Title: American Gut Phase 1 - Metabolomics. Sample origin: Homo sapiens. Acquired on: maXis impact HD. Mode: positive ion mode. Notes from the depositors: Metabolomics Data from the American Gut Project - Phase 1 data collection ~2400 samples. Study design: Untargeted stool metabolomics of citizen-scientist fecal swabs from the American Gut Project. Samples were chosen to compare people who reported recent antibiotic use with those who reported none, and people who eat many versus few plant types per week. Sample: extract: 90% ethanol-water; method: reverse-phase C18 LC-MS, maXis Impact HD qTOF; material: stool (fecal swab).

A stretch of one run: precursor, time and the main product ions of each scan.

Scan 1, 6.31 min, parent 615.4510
89.0588; 5 / 133.0840; 5 /
177.1111; 2 / 221.1379; 1 /
227.1993; 100 / 228.2027; 15 /
229.2054; 1 / 597.4201; 11 /
598.4246; 3 / 615.4501; 13

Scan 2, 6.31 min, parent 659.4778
89.0585; 6 / 133.0847; 8 /
177.1105; 4 / 227.1993; 100 /
228.2024; 15 / 229.2066; 1 /
463.2498; 1 / 641.4462; 9 /
642.4497; 3 / 656.4465; 2 /
656.9431; 1 / 659.4764; 17

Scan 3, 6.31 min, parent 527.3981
89.0584; 4 / 133.0839; 4 /
177.1104; 1 / 227.1994; 100 /
228.2029; 16 / 229.2057; 2 /
509.3678; 14 / 510.3721; 5 /
527.3986; 5

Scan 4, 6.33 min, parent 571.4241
89.0583; 4 / 133.0842; 5 /
177.1102; 2 / 227.1993; 100 /
228.2021; 13 / 229.2028; 2 /
553.3948; 15 / 554.3983; 5 /
571.4228; 9

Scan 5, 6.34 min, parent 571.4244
89.0584; 4 / 133.0850; 5 /
177.1108; 2 / 227.1993; 100 /
228.2030; 17 / 229.2054; 1 /
553.3947; 14 / 554.3986; 5 /
571.4248; 10

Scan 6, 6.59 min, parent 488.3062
81.0284; 8 / 82.0722; 5 /
90.0620; 8 / 120.9650; 8 /
123.1183; 5 / 133.0855; 14 /
134.1382; 7 / 175.1237; 10 /
175.1494; 5 / 176.9938; 22 /
177.1098; 9 / 177.1623; 19 /
187.1433; 7 / 191.1752; 6 /
232.9915; 7 / 233.1760; 6 /
233.2263; 15 / 246.1525; 7 /
254.8527; 8 / 288.8775; 7 /
301.2142; 5 / 321.1229; 6 /
331.1853; 5 / 333.2555; 5 /
335.9153; 6 / 347.2886; 7 /
353.2726; 5 / 365.3141; 10 /
425.0250; 5 / 427.2783; 13 /
445.2679; 65 / 446.2734; 30 /
447.2859; 8 / 477.6641; 9 /
485.3739; 6 / 488.3082; 100

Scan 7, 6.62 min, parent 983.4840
144.0906; 4 / 148.1201; 6 /
157.1025; 5 / 159.1127; 5 /
169.1027; 5 / 197.1258; 5 /
211.1444; 7 / 253.1948; 4 /
511.2918; 5 / 561.3543; 5 /
563.3420; 8 / 564.2075; 4 /
623.3626; 9 / 624.3611; 4 /
683.3848; 8 / 684.3749; 5 /
698.3817; 5 / 738.9401; 5 /
741.4254; 4 / 743.3339; 5 /
743.3805; 7 / 803.4146; 8 /
805.4218; 6 / 861.4511; 8 /
863.4462; 9 / 921.4593; 4 /
922.4758; 6 / 923.4636; 16 /
924.4551; 10 / 925.4772; 4 /
979.5135; 16 / 980.5552; 4 /
981.0810; 4 / 981.3088; 5 /
981.5052; 48 / 983.4879; 100

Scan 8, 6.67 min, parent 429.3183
81.0709; 2 / 90.0662; 2 /
93.0682; 1 / 112.0712; 3 /
133.0635; 2 / 135.1146; 1 /
137.0915; 2 / 137.1277; 1 /
147.9818; 1 / 149.0948; 1 /
149.1311; 2 / 159.0950; 1 /
160.0983; 2 / 163.1477; 2 /
165.0894; 42 / 166.0951; 3 /
167.0934; 2 / 170.0828; 2 /
205.1171; 1 / 231.1289; 2 /
261.1269; 2 / 301.2171; 1 /
324.2851; 2 / 343.2149; 2 /
348.8896; 2 / 359.2773; 2 /
371.1788; 4 / 372.1930; 1 /
407.1760; 1 / 411.3012; 1 /
412.3115; 2 / 427.2496; 2 /
427.2854; 1 / 427.3574; 3 /
427.4025; 1 / 429.3195; 100

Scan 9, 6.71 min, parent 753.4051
85.0995; 7 / 133.1007; 4 /
135.1154; 9 / 210.1233; 4 /
215.9908; 3 / 307.2500; 4 /
319.1741; 3 / 325.2729; 5 /
331.2245; 4 / 403.2306; 4 /
453.2969; 4 / 454.2988; 7 /
511.3394; 4 / 513.3159; 11 /
571.3727; 4 / 571.4115; 3 /
573.3492; 11 / 608.4320; 4 /
631.3630; 7 / 633.3704; 7 /
634.3658; 6 / 635.3588; 3 /
659.8502; 5 / 691.3895; 3 /
692.3816; 4 / 693.3782; 15 /
694.3946; 7 / 746.4972; 5 /
749.4680; 18 / 750.4022; 4 /
750.4673; 8 / 750.7660; 4 /
751.4274; 28 / 751.5195; 9 /
751.8224; 4 / 753.4048; 100

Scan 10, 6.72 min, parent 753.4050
89.0578; 7 / 117.0894; 5 /
133.0884; 8 / 155.0992; 4 /
185.1174; 4 / 244.1899; 5 /
253.2290; 4 / 283.1736; 4 /
285.2129; 4 / 393.2689; 4 /
451.3301; 5 / 453.2970; 10 /
455.3017; 4 / 496.4660; 6 /
513.3346; 8 / 515.3159; 4 /
560.3210; 4 / 572.3627; 4 /
573.3412; 12 / 590.4078; 5 /
591.4266; 9 / 631.3811; 8 /
633.3593; 17 / 638.3611; 5 /
691.3949; 6 / 693.3868; 23 /
694.3896; 20 / 749.4779; 11 /
750.4200; 8 / 750.4811; 18 /
751.2919; 5 / 751.3369; 6 /
751.4269; 39 / 751.4955; 21 /
751.8298; 7 / 753.4030; 100

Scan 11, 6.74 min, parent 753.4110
89.0586; 2 / 133.0820; 7 /
145.1051; 3 / 149.1371; 3 /
177.1078; 3 / 213.1637; 3 /
254.1475; 4 / 307.2683; 3 /
395.3139; 3 / 451.2767; 3 /
451.3067; 3 / 453.2985; 9 /
454.2892; 2 / 487.2753; 3 /
498.4799; 4 / 512.3390; 3 /
513.3137; 8 / 514.3414; 3 /
531.1782; 2 / 571.3586; 3 /
573.3431; 13 / 633.3730; 7 /
691.4105; 5 / 692.3945; 4 /
693.3838; 19 / 694.3879; 9 /
695.3998; 3 / 747.4923; 3 /
749.4663; 15 / 750.1854; 3 /
750.4272; 3 / 750.4763; 11 /
750.5435; 3 / 751.4252; 29 /
751.8281; 8 / 753.4070; 100

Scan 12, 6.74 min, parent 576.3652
89.0578; 55 / 95.0859; 74 /
105.0700; 47 / 108.0908; 35 /
109.1014; 34 / 121.1004; 55 /
133.0936; 35 / 137.1285; 43 /
142.8186; 36 / 147.1135; 38 /
149.0840; 31 / 149.1292; 31 /
175.1462; 34 / 177.1620; 37 /
189.1644; 33 / 203.1766; 50 /
254.1465; 35 / 255.2352; 91 /
259.2425; 44 / 260.2403; 52 /
317.2817; 39 / 319.2646; 100 /
347.1300; 33 / 379.2867; 85 /
401.2616; 48 / 439.3021; 79 /
459.2969; 33 / 462.8298; 34 /
499.3210; 61 / 519.3261; 42 /
521.2737; 39 / 521.3097; 50 /
566.8745; 37 / 573.3314; 96 /
573.3732; 72 / 574.3651; 53

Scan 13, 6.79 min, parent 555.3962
89.0603; 8 / 90.9818; 5 /
107.0818; 4 / 109.0997; 4 /
133.0787; 9 / 152.0860; 4 /
203.1743; 5 / 221.1386; 5 /
225.0181; 4 / 227.1985; 100 /
228.2044; 29 / 231.2095; 9 /
255.2277; 18 / 256.2328; 8 /
257.2269; 13 / 258.2305; 6 /
275.1505; 4 / 319.2644; 4 /
330.2376; 5 / 337.2367; 3 /
369.3450; 10 / 370.3403; 6 /
370.3748; 4 / 428.2586; 4 /
433.2929; 9 / 437.3479; 4 /
439.3081; 7 / 471.2999; 4 /
494.3118; 6 / 503.3165; 3 /
509.3762; 4 / 536.3413; 6 /
552.8477; 3 / 553.2996; 19 /
553.3287; 17 / 555.3965; 23

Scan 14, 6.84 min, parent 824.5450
131.0782; 1 / 133.0850; 2 /
255.2316; 4 / 256.2363; 3 /
257.2343; 2 / 595.3271; 2 /
763.4053; 2 / 820.4902; 1 /
820.5862; 3 / 821.5909; 3 /
822.5608; 2 / 824.5449; 100

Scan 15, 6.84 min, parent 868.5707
81.0702; 2 / 133.0827; 1 /
134.0893; 2 / 177.1115; 2 /
221.1366; 1 / 230.1992; 1 /
255.2312; 6 / 256.2359; 6 /
257.1453; 1 / 257.2366; 4 /
271.1561; 1 / 289.1457; 1 /
325.2246; 2 / 444.2371; 1 /
451.8802; 1 / 467.3127; 1 /
531.3451; 1 / 576.7175; 1 /
594.5774; 1 / 601.3769; 1 /
629.3779; 1 / 640.3575; 2 /
689.3850; 1 / 775.4783; 1 /
798.0237; 1 / 799.8073; 1 /
809.4410; 2 / 848.5684; 2 /
864.4723; 2 / 864.6136; 5 /
865.5549; 2 / 865.6346; 3 /
866.0428; 2 / 866.5750; 2 /
867.0482; 1 / 868.5717; 100

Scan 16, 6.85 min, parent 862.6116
89.0581; 11 / 121.0978; 1 /
133.0840; 14 / 144.0757; 2 /
164.1004; 1 / 177.1123; 4 /
178.1146; 1 / 211.1102; 1 /
255.2299; 100 / 256.2334; 20 /
299.2555; 3 / 344.2495; 1 /
387.3249; 1 / 639.3625; 2 /
845.5809; 5 / 846.5751; 2 /
846.6107; 2 / 859.5064; 1 /
859.5585; 1 / 861.0527; 1 /
862.6146; 35

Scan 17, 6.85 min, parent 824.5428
89.0564; 2 / 177.1076; 1 /
255.2303; 4 / 256.2325; 6 /
595.3372; 2 / 820.5957; 3 /
821.6009; 1 / 822.0150; 1 /
822.5465; 2 / 824.5445; 100

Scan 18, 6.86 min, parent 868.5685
89.0537; 2 / 133.0682; 1 /
133.0821; 1 / 165.0939; 1 /
173.1348; 1 / 191.1405; 1 /
201.1622; 1 / 221.1467; 2 /
243.2006; 1 / 255.2283; 3 /
256.2328; 5 / 257.2355; 1 /
287.1586; 1 / 310.1940; 1 /
351.2109; 1 / 381.2651; 1 /
454.3005; 1 / 476.2356; 1 /
499.2821; 1 / 508.3281; 1 /
548.4384; 1 / 629.4130; 1 /
639.3449; 2 / 687.3820; 1 /
708.0002; 1 / 734.3972; 3 /
779.5215; 1 / 808.4507; 2 /
809.4416; 2 / 835.0466; 2 /
858.5492; 1 / 864.6246; 3 /
865.5326; 2 / 865.6221; 3 /
866.1045; 2 / 868.5715; 100

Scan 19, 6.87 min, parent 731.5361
89.0582; 5 / 133.0857; 5 /
177.1114; 3 / 255.2304; 100 /
256.2346; 16 / 257.2372; 2 /
507.2804; 2 / 713.5029; 8 /
714.5057; 1 / 728.4467; 1 /
731.5364; 14

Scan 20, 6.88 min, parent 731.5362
89.0582; 5 / 133.0847; 7 /
177.1086; 2 / 253.2147; 1 /
255.2303; 100 / 256.2343; 17 /
257.2361; 1 / 507.2841; 1 /
713.5034; 7 / 714.5041; 2 /
731.5361; 28

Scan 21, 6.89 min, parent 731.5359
89.0585; 7 / 133.0851; 7 /
177.1100; 3 / 255.2305; 100 /
256.2334; 17 / 257.2369; 1 /
713.5040; 6 / 714.5107; 2 /
731.5371; 15

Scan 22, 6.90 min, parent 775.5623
89.0588; 5 / 133.0845; 7 /
177.1113; 3 / 255.2307; 100 /
256.2337; 17 / 257.2357; 2 /
299.2536; 2 / 551.3026; 2 /
757.5371; 5 / 758.5316; 3 /
775.5637; 17

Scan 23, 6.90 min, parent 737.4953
735.3825; 1 / 735.4883; 100 /
737.4937; 11

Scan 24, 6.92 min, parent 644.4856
89.0587; 5 / 133.0844; 6 /
177.1116; 2 / 255.2306; 100 /
256.2336; 19 / 257.2378; 2 /
387.3085; 1 / 419.2259; 2 /
625.4532; 10 / 626.4583; 3 /
642.4792; 38 / 644.4812; 3

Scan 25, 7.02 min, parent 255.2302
85.1006; 6 / 95.0862; 2 /
96.9331; 2 / 105.0435; 2 /
122.1042; 3 / 235.2251; 3 /
239.1549; 2 / 255.2293; 100

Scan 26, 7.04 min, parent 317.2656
97.0970; 8 / 109.1001; 6 /
123.1161; 7 / 133.0742; 6 /
137.1312; 5 / 143.1419; 5 /
177.0509; 11 / 211.2023; 5 /
221.0408; 8 / 255.2317; 100 /
256.2335; 36 / 257.2284; 6 /
310.2103; 8

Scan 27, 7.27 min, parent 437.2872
80.9457; 5 / 89.0577; 4 /
93.0733; 5 / 98.9831; 12 /
109.0962; 4 / 115.0782; 6 /
116.9959; 3 / 133.0840; 2 /
149.0991; 5 / 175.1244; 3 /
233.2207; 5 / 239.1484; 7 /
261.2693; 5 / 267.1789; 3 /
317.2124; 4 / 317.2460; 9 /
326.3012; 3 / 346.2674; 6 /
375.2393; 3 / 377.2666; 28 /
378.2610; 5 / 401.2429; 3 /
422.3580; 5 / 435.2820; 5 /
435.3211; 7 / 437.2841; 100

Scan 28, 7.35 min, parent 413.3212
99.0452; 4 / 102.8572; 3 /
130.0858; 3 / 135.0791; 2 /
145.0020; 3 / 147.0782; 3 /
165.1633; 2 / 167.0818; 2 /
216.1540; 3 / 235.2435; 2 /
256.0737; 3 / 268.0843; 5 /
285.2239; 4 / 291.1909; 2 /
300.1816; 2 / 307.2365; 3 /
411.1989; 2 / 411.3123; 4 /
411.3432; 4 / 413.3223; 100

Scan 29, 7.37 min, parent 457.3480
109.1011; 2 / 131.0826; 2 /
165.0891; 2 / 177.1655; 4 /
186.1121; 7 / 187.1113; 2 /
189.1645; 2 / 201.1377; 51 /
202.1369; 6 / 203.1015; 2 /
211.1654; 3 / 215.1429; 7 /
275.2667; 2 / 283.2590; 2 /
293.8166; 2 / 295.1027; 2 /
321.2744; 2 / 327.2740; 2 /
335.1954; 3 / 351.1982; 2 /
354.3291; 2 / 411.2745; 2 /
413.3373; 3 / 416.1115; 2 /
423.3313; 4 / 441.3326; 3 /
441.5409; 2 / 442.0879; 2 /
445.4378; 2 / 455.3353; 2 /
457.3476; 100

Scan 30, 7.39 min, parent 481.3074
83.0877; 2 / 85.1030; 4 /
87.0396; 3 / 89.0600; 7 /
95.0864; 3 / 97.0985; 4 /
123.0420; 2 / 124.1196; 2 /
124.9362; 3 / 133.0580; 3 /
133.0839; 12 / 137.0635; 2 /
159.1057; 3 / 166.0885; 5 /
175.0956; 2 / 177.1079; 14 /
184.8932; 4 / 205.1205; 3 /
210.1112; 3 / 211.1658; 3 /
218.1758; 3 / 239.2311; 7 /
283.1971; 2 / 283.2630; 58 /
284.2659; 7 / 443.3444; 5 /
456.6579; 2 / 460.3668; 3 /
463.1208; 3 / 470.0207; 4 /
479.3327; 13 / 479.3931; 3 /
481.3070; 100

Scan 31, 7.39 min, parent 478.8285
81.0719; 3 / 89.0590; 5 /
95.0860; 3 / 98.9827; 9 /
133.0784; 5 / 139.0710; 3 /
141.0599; 3 / 149.0890; 4 /
168.1115; 4 / 177.1108; 6 /
201.1283; 3 / 205.0604; 3 /
231.0618; 3 / 240.2343; 8 /
242.1695; 4 / 253.8277; 4 /
267.1682; 7 / 269.2396; 3 /
283.2643; 100 / 284.2656; 6 /
290.0588; 3 / 303.9319; 4 /
306.2887; 3 / 339.2837; 3 /
350.1852; 5 / 351.7065; 6 /
354.0964; 4 / 364.1819; 4 /
391.1985; 3 / 459.3612; 3 /
470.8046; 4 / 471.3260; 4 /
477.3064; 3

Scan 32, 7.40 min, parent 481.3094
87.0420; 4 / 89.0583; 11 /
123.1149; 2 / 133.0840; 5 /
155.1013; 2 / 156.1059; 2 /
157.0856; 2 / 159.1154; 2 /
175.0933; 2 / 177.0865; 2 /
177.1102; 12 / 200.1744; 2 /
210.1144; 2 / 225.0418; 2 /
232.1286; 2 / 239.2430; 6 /
255.0323; 2 / 265.1695; 2 /
268.2049; 2 / 283.2600; 55 /
284.2693; 8 / 285.2665; 2 /
293.1392; 2 / 395.2638; 2 /
450.3392; 2 / 460.3320; 2 /
478.3412; 2 / 478.8341; 2 /
479.3445; 7 / 481.3035; 100

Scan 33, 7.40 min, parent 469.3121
89.0559; 8 / 95.0826; 5 /
146.0942; 5 / 167.0643; 6 /
171.1302; 5 / 177.1057; 10 /
177.1569; 8 / 183.0390; 5 /
188.1019; 14 / 201.0874; 7 /
212.9513; 4 / 217.1921; 7 /
235.1783; 5 / 239.1506; 5 /
239.2330; 5 / 280.9886; 4 /
283.2617; 62 / 284.2651; 18 /
295.3213; 5 / 296.8204; 4 /
341.2987; 5 / 351.2012; 7 /
384.2867; 6 / 397.2548; 5 /
421.3452; 4 / 422.3577; 5 /
423.3301; 7 / 429.2394; 4 /
452.2646; 5 / 466.5418; 8 /
466.7877; 6 / 467.2847; 4 /
469.3142; 100

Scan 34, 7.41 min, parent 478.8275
82.0690; 6 / 87.0425; 7 /
89.0556; 13 / 97.1020; 10 /
124.0800; 9 / 133.0849; 25 /
139.1517; 7 / 141.0994; 5 /
149.0936; 5 / 149.1309; 7 /
178.0878; 5 / 188.0960; 8 /
198.0873; 7 / 201.1446; 5 /
210.0668; 5 / 211.1512; 6 /
226.1872; 6 / 246.1706; 5 /
255.2258; 11 / 256.2350; 10 /
283.2610; 100 / 284.2673; 27 /
285.1345; 7 / 308.1136; 7 /
375.1104; 10 / 400.2823; 7 /
415.3517; 6 / 435.3348; 6 /
436.7758; 8 / 443.3443; 5 /
466.4636; 6 / 471.2971; 8 /
475.2567; 7

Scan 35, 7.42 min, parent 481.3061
85.0641; 3 / 86.0630; 2 /
87.0433; 2 / 89.0578; 16 /
95.0818; 2 / 102.0651; 3 /
124.0802; 3 / 133.0822; 4 /
137.1329; 4 / 143.1065; 2 /
144.0701; 2 / 155.0958; 2 /
165.0941; 2 / 166.0894; 5 /
199.0988; 2 / 200.1759; 4 /
201.1380; 3 / 221.1399; 2 /
239.2323; 2 / 240.2404; 2 /
254.1376; 2 / 256.2369; 2 /
261.7510; 2 / 283.2603; 64 /
284.2665; 14 / 307.7213; 2 /
311.2960; 2 / 313.2708; 2 /
423.3083; 2 / 449.2733; 2 /
455.3368; 2 / 470.3177; 6 /
470.8159; 4 / 479.2429; 3 /
479.3279; 10 / 481.3064; 100

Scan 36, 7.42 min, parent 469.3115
81.0662; 5 / 89.0567; 7 /
95.0866; 4 / 123.1119; 6 /
133.0827; 10 / 134.0858; 5 /
172.1390; 5 / 176.9057; 4 /
189.1171; 4 / 204.1163; 4 /
221.1094; 4 / 221.1406; 4 /
237.2231; 9 / 283.2609; 51 /
284.2680; 7 / 284.8177; 5 /
289.2580; 4 / 290.2845; 5 /
302.8780; 4 / 315.2773; 6 /
333.1849; 5 / 334.2068; 6 /
340.6838; 5 / 351.2078; 7 /
353.2043; 4 / 397.2564; 6 /
421.3579; 5 / 466.2763; 7 /
466.3845; 6 / 466.5346; 10 /
466.7802; 10 / 467.2890; 17 /
467.3732; 4 / 467.4599; 5 /
467.5269; 4 / 469.3094; 100

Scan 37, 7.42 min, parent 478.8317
84.0866; 8 / 96.0926; 7 /
97.0992; 7 / 98.9825; 8 /
111.0775; 8 / 123.1173; 8 /
133.0856; 21 / 151.8242; 7 /
161.1336; 6 / 169.1928; 9 /
170.0855; 6 / 171.1421; 12 /
177.1084; 7 / 221.1352; 11 /
221.2287; 9 / 231.1802; 9 /
255.2340; 13 / 256.2273; 13 /
283.1809; 7 / 283.2636; 100 /
284.2639; 37 / 306.2662; 6 /
309.1878; 7 / 336.3260; 6 /
396.2266; 6 / 425.3290; 11 /
435.3587; 8 / 443.3563; 6 /
476.3382; 10

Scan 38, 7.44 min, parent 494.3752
85.0971; 17 / 87.0407; 7 /
98.9828; 6 / 102.0704; 13 /
121.1037; 9 / 133.0831; 7 /
199.1695; 6 / 213.1650; 10 /
232.1013; 13 / 255.1914; 7 /
255.2294; 100 / 256.2314; 39 /
259.2301; 10 / 283.2599; 31 /
308.2613; 8 / 309.2756; 6 /
317.2831; 7 / 319.2150; 6 /
322.8170; 9 / 356.3897; 10 /
357.3086; 6 / 373.2767; 5 /
375.2733; 5 / 422.8305; 8 /
424.3344; 6 / 435.2820; 12 /
450.2317; 10 / 475.3755; 9 /
477.3417; 7 / 481.2125; 12 /
491.3152; 6 / 494.3762; 29

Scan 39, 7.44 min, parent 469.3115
89.0532; 4 / 91.0635; 9 /
95.0851; 6 / 151.0947; 13 /
151.1452; 5 / 159.0926; 6 /
172.1754; 4 / 181.1013; 9 /
239.2316; 6 / 257.2326; 4 /
283.2638; 42 / 284.2742; 7 /
291.1952; 5 / 292.1992; 5 /
295.2625; 5 / 320.3310; 9 /
333.1854; 5 / 347.2512; 7 /
350.1602; 6 / 351.2068; 7 /
366.3266; 5 / 381.1302; 4 /
392.2986; 7 / 397.2519; 6 /
407.2720; 5 / 411.2354; 4 /
421.3500; 5 / 426.3322; 4 /
466.5640; 4 / 466.7773; 13 /
467.1551; 9 / 467.2924; 18 /
467.3920; 4 / 469.3164; 100

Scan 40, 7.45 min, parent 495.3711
81.0684; 4 / 89.0620; 6 /
106.0494; 7 / 133.0858; 14 /
146.0924; 7 / 147.1130; 5 /
159.1123; 4 / 181.1546; 4 /
187.0383; 4 / 224.1847; 7 /
243.1484; 7 / 245.2118; 4 /
255.2324; 100 / 256.2322; 16 /
259.2414; 4 / 265.1627; 5 /
282.1732; 4 / 283.2620; 18 /
310.2771; 7 / 311.1672; 6 /
319.2213; 5 / 322.3460; 4 /
372.7453; 6 / 373.2715; 4 /
377.2410; 4 / 435.3045; 9 /
436.3106; 4 / 439.2582; 4 /
449.3440; 4 / 452.2447; 5 /
460.3527; 5 / 477.3427; 4 /
492.7575; 5 / 493.2199; 7 /
493.3150; 15 / 495.3751; 7
